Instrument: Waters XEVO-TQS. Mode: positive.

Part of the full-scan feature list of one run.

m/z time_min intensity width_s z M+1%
136.087 20.16 3.9e7 114 - -
136.151 20.16 3.9e7 108 - -
136.343 20.27 1.4e7 95 - -
124.246 20.43 1.5e7 427 - -
144.472 21.22 1.4e7 231 - -
145.176 21.75 1.3e7 247 - -
81.042 22.06 1.6e7 206 - -
81.299 22.12 2.4e7 174 - -
81.427 22.12 2.4e7 187 - -
81.106 22.12 2.0e7 199 - -
81.747 22.12 1.9e7 180 - -
81.491 22.17 2.3e7 212 - -
81.619 22.33 2.3e7 202 - -
81.171 22.33 2.1e7 183 - -
81.234 22.33 2.0e7 206 - -
81.363 22.48 2.5e7 193 - -
81.555 22.48 2.4e7 202 - -
81.683 22.59 2.1e7 225 - -
141.463 23.17 1.3e7 215 - -
